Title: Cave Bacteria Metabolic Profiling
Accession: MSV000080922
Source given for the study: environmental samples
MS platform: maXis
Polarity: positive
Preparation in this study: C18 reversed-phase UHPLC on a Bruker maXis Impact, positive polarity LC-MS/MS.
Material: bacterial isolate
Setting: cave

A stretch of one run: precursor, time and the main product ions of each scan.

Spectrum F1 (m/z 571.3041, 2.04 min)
           m/z  Rel. Int. [%]
       230.113            100
       215.138             54
       187.107             32
       243.133             22
       428.211             19
       268.091             18
       256.128             16
       213.084             15
       197.129             12
       231.118             11
       331.160             11
       217.132             11
       244.130             10
       212.103             10
       357.176              8
       240.097              8
       329.183              8
       116.070              8
       286.103              8
       245.126              8
       227.105              7
       185.164              7
       216.142              6
       198.126              6
       359.155              6
       258.105              5
       133.060              5
       225.120              5

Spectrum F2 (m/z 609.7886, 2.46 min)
           m/z  Rel. Int. [%]
       215.139            100
       244.166             28
       216.142             13
       217.134             11
       488.286              9
       277.085              9
       259.075              7
       213.086              7
       196.061              7
       195.076              5
       167.082              5
       226.155              4

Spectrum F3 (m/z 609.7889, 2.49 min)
           m/z  Rel. Int. [%]
       215.139            100
       244.165             41
       217.133             18
       488.285             15
       216.143             13
       277.084             13
       196.060             12
       229.117             11
       181.097              9
       338.134              8
       259.075              7
       183.114              7
       213.087              7
       167.082              7
       147.114              6
       226.155              6
       209.093              6
       129.101              6
       169.133              5
       245.126              5
       310.138              5
       195.078              5
       244.129              5
       102.055              4
       245.167              4

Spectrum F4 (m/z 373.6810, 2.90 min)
           m/z  Rel. Int. [%]
       244.166            100
       195.077             97
       167.082             80
       147.113             50
       217.134             43
       264.134             35
       178.050             28
       129.102             24
       130.086             24
       120.081             17
       226.155             17
       245.168             15
       139.087             14
       196.081             13
       259.074             12
        84.081             12
       245.129             11
       148.043             10
       176.038             10
       181.097             10
       218.138              7
       150.055              7
        84.045              6
       206.106              6
       265.136              5
       231.079              5
       136.037              5
       328.164              5

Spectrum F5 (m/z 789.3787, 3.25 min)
           m/z  Rel. Int. [%]
       327.167            100
       212.104             75
       244.130             44
       350.136             25
       328.169             17
       230.114             15
       504.245             14
       435.223             13
       184.109             12
       332.125             12
       120.081             10
       789.380              9
       463.219              9
       310.140              8
       213.102              8
       245.123              7
       351.139              7
       201.125              6
       217.134              6
       447.187              6
       314.172              6
       235.108              5
       167.082              5
       787.431              4
       674.317              4
       233.130              4

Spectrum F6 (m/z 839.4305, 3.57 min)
           m/z  Rel. Int. [%]
       595.310            100
       365.219             95
       839.434             92
       337.224             78
       609.339             32
       231.098             31
       596.312             29
       594.324             27
       183.150             23
       245.129             22
       252.135             21
       366.221             19
       155.082             19
       338.227             16
       217.134             14
       284.125             13
       610.340             11
       230.114             10
       326.209             10
       643.329              9
       397.208              9
       581.345              9
       399.202              8
       742.379              8
       597.315              7
       441.236              7
       512.287              6
       211.144              6

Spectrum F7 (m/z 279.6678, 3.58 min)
           m/z  Rel. Int. [%]
       120.081            100
       171.149             33
       182.117             23
       263.140             12
       172.153              8
        91.055              8
       103.054              7
       121.082              7
       197.133              6
       149.025              6
       199.144              6
       200.141              6
       136.050              5
       159.064              5
        86.097              5
       201.128              5
       166.089              5
       180.104              5

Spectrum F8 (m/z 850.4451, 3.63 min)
           m/z  Rel. Int. [%]
       850.446            100
       257.129             91
       621.340             53
       230.114             43
       229.134             40
       201.139             36
       411.203             36
       593.343             33
       622.341             22
       349.223             19
       377.217             15
       132.081             14
       360.191             12
       258.131             12
       594.346             10
       440.251             10
       412.205              9
       326.208              9
       244.130              8
       508.257              7
       606.323              7
       183.149              6
       496.292              6
       264.137              6
       350.225              6
       524.286              6
       833.415              6
       623.341              5

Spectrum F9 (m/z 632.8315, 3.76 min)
           m/z  Rel. Int. [%]
       244.129            100
       229.155             45
       217.133             27
       147.077             27
       337.223             24
       183.149             21
       245.130             20
       365.218             19
       155.082             19
       252.134             12
       360.191             11
       256.129             11
       263.139             11
       230.157             10
       375.202              9
       211.144              9
       227.101              8
       609.337              8
       629.350              7
       282.108              7
       127.086              6
       120.081              6
       300.119              6
       240.169              6
       403.194              6
       130.051              6
       213.085              5
       413.203              5

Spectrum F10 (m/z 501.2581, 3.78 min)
           m/z  Rel. Int. [%]
       230.113            100
       155.082             46
       183.150             39
       213.087             37
       136.076             36
       337.223             28
       252.134             24
       217.133             21
       229.153             21
       233.128             20
       245.129             20
       261.124             19
       120.082             17
       116.071             16
       301.190             13
       133.061             13
       231.116             13
       211.143             13
       204.138             12
       240.171             11
       365.218             10
       399.202             10
       408.189             10
       263.139              9
       173.131              9
       110.072              8
       215.141              8
       262.127              7

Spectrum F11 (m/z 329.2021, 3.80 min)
           m/z  Rel. Int. [%]
       171.150            100
       199.144             79
       120.081             38
       263.139             37
       197.129             22
       169.134             20
       280.201             11
       200.147              9
       172.152              9
       103.054              6
       296.197              6
       252.206              6
       126.055              5
       298.210              5
       264.141              4
       181.132              4

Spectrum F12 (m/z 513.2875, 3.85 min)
           m/z  Rel. Int. [%]
       245.116            100
       342.182             43
       455.265             36
       217.134             33
       120.081             32
       171.150             29
       472.292             18
       427.271             17
       195.114             17
       246.120             14
       456.269             12
       358.213             11
       167.119             10
       343.184              9
       126.056              9
       199.144              9
       375.239              8
       181.097              8
       209.092              8
       486.271              7
       233.165              7
       227.102              6
       148.061              6
       428.274              5
       211.181              5
        84.045              5
       218.137              5
       330.218              4

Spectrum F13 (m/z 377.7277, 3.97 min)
           m/z  Rel. Int. [%]
       197.128            100
       169.134             75
       296.196             45
       263.138              9
       198.130              9
       294.178              8
       170.136              7
       184.139              6
       297.198              6
       171.148              5
       195.114              5
       110.073              4

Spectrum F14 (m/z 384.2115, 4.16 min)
           m/z  Rel. Int. [%]
       215.141            100
       267.132             54
       185.164             53
       207.112             49
       142.086             45
       227.082             39
       216.143             35
       213.157             34
       120.081             33
       183.149             32
       116.071             29
       169.072             28
       263.139             28
       169.132             26
       126.091             25
       139.050             24
       211.147             23
       209.122             23
       155.079             22
       213.100             22
       307.140             21
       158.060             20
       156.080             20
       154.091             20
       127.087             19
       237.065             19
       166.059             19
       278.155             19

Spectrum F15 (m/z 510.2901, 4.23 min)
           m/z  Rel. Int. [%]
       282.144            100
       116.071             24
       157.097             18
       283.136             18
       183.149             15
       254.150             15
       229.155             13
       284.130             10
       110.071              8
       217.134              8
       120.079              8
       211.145              7
       136.076              7
       244.127              6
       185.094              6
       169.135              6
       185.164              6
       129.103              5
       156.092              5
       395.223              5
       476.221              5
       235.112              5
       126.061              4
       144.043              4
       325.184              4
       326.206              4
       231.102              4
       305.155              4

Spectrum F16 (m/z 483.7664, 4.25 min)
           m/z  Rel. Int. [%]
       263.138            100
       169.133             89
       197.129             68
       296.196             59
       360.189             55
       395.264             31
       140.071             27
       120.081             27
       310.139             27
       409.205             25
       116.071             24
       185.090             23
       264.138             22
       110.070             22
       393.249             21
       229.155             21
       381.212             20
        98.060             18
       292.129             17
       195.114             17
       361.195             17
       183.151             17
       227.103             16
       199.144             14
       367.270             14
       215.138             13
       281.115             13
       297.198             13

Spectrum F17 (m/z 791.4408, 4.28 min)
           m/z  Rel. Int. [%]
       244.129            100
       352.200             73
       548.321             21
       449.253             19
       324.207             18
       169.133             18
       440.250             17
       353.205             16
       229.154             14
       415.221             13
       245.130             13
       791.443             11
       326.206             10
       233.127              9
       147.076              8
       227.104              8
       520.322              7
       225.138              7
       211.142              7
       261.123              6
       183.150              6
       284.124              6
       789.446              5
       352.259              5
       549.326              5
       450.254              5
       325.207              5
       263.135              5

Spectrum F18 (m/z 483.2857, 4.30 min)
           m/z  Rel. Int. [%]
       256.237            100
       136.076             98
       470.369             56
       381.285             38
       471.371             28
       399.296             23
       170.045             17
       355.268             16
       187.070             15
       257.241             14
       297.263             14
       254.259             12
       191.148             12
       204.097             11
       426.345             11
       371.303             11
       239.213             10
       235.144             10
       382.287             10
       137.078             10
       124.040             10
       229.154             10
       355.304             10
       145.060              9
       237.123              9
       263.211              9
       293.260              8
       216.099              8

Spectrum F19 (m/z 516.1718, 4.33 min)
           m/z  Rel. Int. [%]
       238.994            100
       120.081             87
       256.020             59
       233.164             59
       369.104             26
       220.983             17
        86.097             15
       239.996             13
       516.172             13
       234.167             11
       121.084              9
       195.003              9
       240.990              8
       257.022              7
       258.019              7
       261.160              6
       212.977              5

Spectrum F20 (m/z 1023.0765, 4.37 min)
           m/z  Rel. Int. [%]
       360.191            100
       263.139             22
       361.193             22
       653.360             14
       459.257              6
       453.247              6
       654.362              6
       264.140              5
       638.348              4
       340.160              4
       226.118              4

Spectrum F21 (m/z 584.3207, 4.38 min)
           m/z  Rel. Int. [%]
       231.124            100
       183.149             72
       360.191             65
       263.138             54
       259.119             38
       211.144             37
       326.206             21
       197.164             19
       229.154             18
       232.125             17
       116.071             14
       361.193             14
       184.153             10
       356.169             10
       212.144              9
       264.141              9
       225.159              9
       260.120              9
       558.018              7
       146.036              7
       244.129              6
       120.081              6
       462.278              5
       195.111              5
       126.056              5
        98.096              5
       327.207              5
       245.132              4

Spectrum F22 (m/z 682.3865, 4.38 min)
           m/z  Rel. Int. [%]
       360.191            100
       263.138             59
       229.154             18
       361.194             18
       453.245             17
       183.148             16
       226.116             16
       340.159             15
       197.128             13
       326.208             12
       211.144             11
       230.114             11
       173.128             11
       653.361             10
       116.070             10
       296.194              9
       638.349              9
       454.248              8
       264.138              8
       169.133              8
       298.176              8
       425.250              7
       341.165              7
        84.044              7
       325.138              7
       395.264              6
       365.221              6
       200.141              5

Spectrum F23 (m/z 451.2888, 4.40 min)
           m/z  Rel. Int. [%]
       256.238            100
       381.284             44
       399.295             20
       170.044             16
       257.241             15
       187.071             15
       355.269             14
       297.264             14
       191.146             12
       382.283             11
       204.097             11
       124.039             11
       239.211             10
       280.238              9
       355.303              8
       426.341              8
       371.299              8
       216.097              8
       263.211              7
       201.123              7
       145.062              7
       364.259              6
       254.258              6
       173.128              6
       171.076              6
       171.149              6
       363.273              5
       235.216              5

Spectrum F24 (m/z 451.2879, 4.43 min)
           m/z  Rel. Int. [%]
       256.238            100
       381.282             43
       124.039             19
       257.240             18
       191.146             16
       297.265             14
       426.341             14
       399.294             14
       355.267             13
       170.045             13
       239.211             12
       264.247             11
       201.123             10
       382.278             10
       263.209              9
       116.072              9
       280.238              9
       254.258              9
       173.128              9
       266.128              8
       235.216              8
       145.061              8
       171.148              8
       270.114              7
       400.296              7
       398.312              7
       363.273              7
       187.072              6

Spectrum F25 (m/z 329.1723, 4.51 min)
           m/z  Rel. Int. [%]
       167.060            100
       185.071             85
       195.055             48
       213.067             47
       256.237             39
       186.073             24
       282.086             19
       264.078             19
       107.048             18
       268.069             18
       168.063             16
       144.043             14
       257.240             13
       238.096             12
       236.078             10
       254.260              8
       140.049              7
       214.064              7
        98.100              7
       254.087              7
       129.098              7
       219.092              6
       211.051              6
       146.057              6
       184.178              6
       200.045              5
       214.214              5
       242.046              5

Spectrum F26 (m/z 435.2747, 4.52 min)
           m/z  Rel. Int. [%]
       256.238            100
       381.285             36
       257.241             16
       254.259             12
       197.128             10
       171.149              9
       363.274              9
       168.144              8
       382.288              8
       280.238              7
       191.146              7
       297.264              5
       298.250              5
       263.212              5
       155.118              5
       227.184              5
       202.082              4

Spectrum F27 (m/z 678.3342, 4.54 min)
           m/z  Rel. Int. [%]
       325.140            100
       183.149             58
       211.144             51
       353.135             45
       326.206             24
       326.142             23
       258.063             17
       229.154             11
       116.071             11
       354.137              9
       450.187              9
       212.147              9
       240.051              6
       563.269              6
       184.152              5

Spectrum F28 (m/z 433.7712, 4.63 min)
           m/z  Rel. Int. [%]
       256.238            100
       238.098             44
       116.070             41
       120.080             39
       268.074             34
        84.079             33
       191.152             33
       185.160             31
       227.182             30
       197.133             29
       381.280             28
       144.043             27
       303.151             26
       226.092             25
       254.266             25
       130.061             23
       231.118             23
       353.098             22
       142.051             21
       247.211             21
       158.060             21
       342.204             21
       110.068             20
       136.072             20
       185.069             20
       344.209             20
       174.062             20
       131.116             19

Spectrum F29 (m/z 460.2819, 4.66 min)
           m/z  Rel. Int. [%]
       256.238            100
       280.144             31
       460.281             22
       257.241             16
       424.763             11
       381.283              9
       185.069              7
       298.248              6
       254.223              6
       212.081              6
       197.129              5
       213.067              5
       254.259              5
       167.061              4
       425.265              4
       200.103              4
       423.296              4
       361.229              4

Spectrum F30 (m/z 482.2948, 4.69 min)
           m/z  Rel. Int. [%]
       256.240            100
       310.116             65
       136.075             59
       381.284             42
       292.108             36
       257.242             30
       120.081             29
       264.112             20
       229.155             20
       280.233             17
       311.123             17
       197.127             17
       237.122             16
       354.171             15
       470.375             15
       137.075             15
       129.103             14
       254.259             14
       266.135             14
       177.153             13
       241.084             13
       124.037             13
       236.100             13
       200.102             13
       116.074             13
       306.122             13
       364.262             13
       121.084             12

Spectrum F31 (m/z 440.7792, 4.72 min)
           m/z  Rel. Int. [%]
       256.238            100
       381.287             37
       257.240             27
       185.070             15
       296.101             12
       382.286             12
       191.146             11
       254.258             10
       363.270              9
       177.147              9
       298.251              9
       297.264              9
       168.145              8
       197.130              8
       281.248              8
       346.249              7
       170.042              7
       198.083              7
       204.102              7
       214.219              7
       280.236              7
       127.123              6
       155.120              6
       120.087              6
       169.137              6
       225.127              6
       364.275              6
        98.060              6

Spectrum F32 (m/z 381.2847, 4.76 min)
           m/z  Rel. Int. [%]
       256.238            100
       196.089             82
       130.064             74
       110.070             65
       207.109             50
       246.122             49
       219.147             42
       271.142             41
       225.104             40
       213.156             39
       337.166             38
       257.244             37
       252.143             36
       247.170             35
       381.279             35
       181.093             35
       238.804             35
       156.077             33
       314.154             33
       163.087             33
       335.151             33
       364.136             33
       185.067             32
       281.959             32
       115.044             32
       132.078             31
       125.100             30
       187.091             30

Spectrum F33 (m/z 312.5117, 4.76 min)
           m/z  Rel. Int. [%]
       256.238            100
       257.240             15
       254.259             13
       181.026             11
       259.164              9
       235.108              8
       212.098              8
       239.110              7
       235.814              7
       273.135              7
       199.037              6
       199.093              6
       221.101              6
       213.813              6
       207.107              6
       213.096              6
       214.216              6
       270.109              6
       163.077              5
       225.104              5
       252.815              5
       207.805              5
       246.111              5
       124.999              5
       186.087              5
       103.053              5
       253.164              5
       260.114              5

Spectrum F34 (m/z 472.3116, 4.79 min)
           m/z  Rel. Int. [%]
       256.238            100
       381.285             43
       120.081             28
       257.241             15
       200.103             13
       254.259             12
       197.129             11
       382.287             11
       363.274             11
       452.358              9
       201.087              7
       168.143              7
       191.147              6
       297.264              6
       219.149              6
       241.081              6
       470.368              6
       227.184              5
       280.236              5
       177.149              5
       221.128              4

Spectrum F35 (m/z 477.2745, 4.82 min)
           m/z  Rel. Int. [%]
       256.239            100
       477.275             25
       257.241             20
       120.081              8
       381.284              7
       441.756              6

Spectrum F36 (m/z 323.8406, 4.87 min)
           m/z  Rel. Int. [%]
       256.238            100
       257.241             14
       266.129             11
       184.178             10
       254.259              7
       178.147              6
       242.110              6
       219.104              5
       163.126              5
       243.048              5
       267.132              4
       168.982              4
        98.059              4

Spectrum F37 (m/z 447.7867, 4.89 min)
           m/z  Rel. Int. [%]
       256.238            100
       381.285             43
       284.266             16
       363.272             16
       185.165             15
       257.241             14
       382.289             13
       204.097             12
       254.263             12
       280.238             12
       297.263             12
       177.146             11
       168.145              8
       187.070              8
       220.196              8
       260.098              8
       263.213              7
       298.254              7
       355.268              7
        98.062              7
       169.152              7
       371.306              6
       155.121              6
       213.161              6
        86.096              6
       410.321              5
       258.254              5
       191.145              5

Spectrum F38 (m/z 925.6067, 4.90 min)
           m/z  Rel. Int. [%]
       925.607            100
       256.239             25
       257.241              4
       907.594              2
       670.378              2
       908.598              1

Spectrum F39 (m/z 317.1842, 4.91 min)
           m/z  Rel. Int. [%]
       256.238            100
       257.241             15
       254.256             13
       171.056              9
        86.099              8
       243.155              8
       249.156              8
        81.073              8
       109.100              8
       214.219              8
       212.814              7
       205.109              6
       281.130              6
       201.102              6
       240.161              6
       172.036              6
       187.040              6
       159.089              6
       261.112              6
       193.090              5
       245.079              5
       125.002              5
       181.026              5
       211.142              5
       249.085              5
       247.100              5
       247.811              5
       222.111              5

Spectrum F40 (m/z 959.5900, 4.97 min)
           m/z  Rel. Int. [%]
       959.591            100
       256.238             27
       257.241              4
       704.357              2
       941.579              2
       942.577              2

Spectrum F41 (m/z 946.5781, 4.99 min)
           m/z  Rel. Int. [%]
       946.577            100
       256.238             57
       257.241              8
       927.562              5
       928.562              3
       690.345              3

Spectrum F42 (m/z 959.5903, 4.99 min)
           m/z  Rel. Int. [%]
       959.591            100
       256.238             25
       257.241              7
       941.574              3
       942.577              3
       704.363              2
       477.337              2
       244.123              2
       705.363              2
       211.142              1
       229.155              1
       364.256              1
       239.137              1
       218.109              1
       448.218              1
       301.147              1
       319.159              1
       504.356              1

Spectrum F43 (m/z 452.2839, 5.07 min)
           m/z  Rel. Int. [%]
       452.284            100
       280.144             78
       416.764             47
       417.270             45
       256.237             42
       365.290             33
       372.257             32
       212.082             31
       408.758             27
       408.254             24
       359.746             23
       282.251             23
       169.149             19
       350.746             19
       336.743             18
       350.246             17
       360.247             16
       430.265             15
       286.219             15
       430.775             14
       314.726             14
       213.063             14
       337.245             14
       372.764             13
       167.059             13
       281.268             13
       409.311             13
       363.252             13

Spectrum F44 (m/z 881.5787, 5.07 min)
           m/z  Rel. Int. [%]
       881.578            100
       230.111              2
       348.265              2
       568.252              2
       461.346              2
       204.097              2
       129.103              2
       569.238              2
       504.348              1
       838.545              1
       256.239              1
       568.743              1
       212.145              1
       326.206              1
       865.541              1
       564.742              1
       520.309              1
       116.069              1
       837.931              1
       811.539              1
       546.623              1
       568.997              1
       517.305              1
       570.295              1
       349.272              1
       394.345              1
       447.325              1
       472.304              1

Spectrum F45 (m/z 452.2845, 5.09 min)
           m/z  Rel. Int. [%]
       280.143            100
       452.284             25
       212.083             21
       416.767             20
       213.065             19
       256.237             18
       167.062             17
       308.139             15
       296.117             15
       365.287             12
       408.251             12
       281.145             12
       372.255              9
       185.071              9
       195.052              9
       417.764              9
       386.244              9
       360.238              9
       417.270              8
       350.751              8
       372.767              8
       130.064              8
       433.348              8
       281.264              7
       409.326              7
       297.122              7
       393.764              7
       197.127              7

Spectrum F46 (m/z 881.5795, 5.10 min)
           m/z  Rel. Int. [%]
       881.577            100
       579.271              7
       229.156              6
       560.269              6
       308.144              6
       360.193              5
       326.204              5
       622.023              5
       240.235              5
       211.146              5
       461.342              5
       331.153              4
       339.322              4
       878.469              4
       112.072              4
       863.389              4
       173.145              3
       432.181              3
       120.102              3
       244.131              3
       284.280              3
       304.124              3
       387.238              3
       250.113              3
       300.136              3
       510.288              3
       211.100              3
       827.211              3

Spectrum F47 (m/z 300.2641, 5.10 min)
           m/z  Rel. Int. [%]
       300.263            100
       240.231             31
        81.046             16
       265.230             14
       241.239             12
       237.227             11
       172.116             10
       223.201             10
       159.094              9
       288.164              9
       259.242              9
       152.133              9
        98.105              9
       133.103              8
       290.128              8
       103.059              8
       109.104              8
       131.089              8
       100.118              7
       145.052              7
        85.042              7
        85.991              7
       182.133              7
       110.071              7
       114.084              7
       166.055              7
       148.079              7
       204.095              7

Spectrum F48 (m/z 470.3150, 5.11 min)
           m/z  Rel. Int. [%]
       284.269            100
       409.316             36
       285.272             15
       282.289             11
       200.103              9
       410.318              8
       391.307              8
       197.129              8
       201.087              7
       185.164              7
       182.160              6
        86.097              5
       325.294              5
       205.162              5
       308.269              5
       191.164              5
       241.080              4
       213.159              4

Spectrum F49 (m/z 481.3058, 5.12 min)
           m/z  Rel. Int. [%]
       284.269            100
       481.306             34
       285.272             22
       409.315             10
       445.786              8
       446.288              6
       436.784              5
       381.756              5
       479.246              5

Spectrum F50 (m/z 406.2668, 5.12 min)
           m/z  Rel. Int. [%]
       406.266            100
       264.130             17
       246.120              9
       222.122              5
       284.269              3
       265.136              3
       211.074              2
       110.071              2
       123.052              2
       264.181              2
       341.155              1
       179.082              1
       101.073              1
       129.101              1
       142.110              1
       281.138              1
       307.684              1
       253.832              1
       131.050              1
       285.268              1
       244.166              1
       192.922              1
       230.139              1
       380.716              1
       109.990              1
       239.151              1
       270.172              1
       308.165              1

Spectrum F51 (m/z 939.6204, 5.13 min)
           m/z  Rel. Int. [%]
       939.621            100
       284.268             20
       285.273              3
       656.357              3
       921.603              3
       922.631              2
       531.315              2
       922.584              2
       197.126              2
       239.142              1
       406.277              1
       218.110              1
       326.196              1
       201.086              1
       896.594              1
       344.194              1
       557.336              1
       558.283              1
       219.111              1
       361.197              1
        86.099              1
       169.135              1
       183.145              1
       532.333              1
       230.112              1
       383.224              1
       409.309              1
       360.188              1
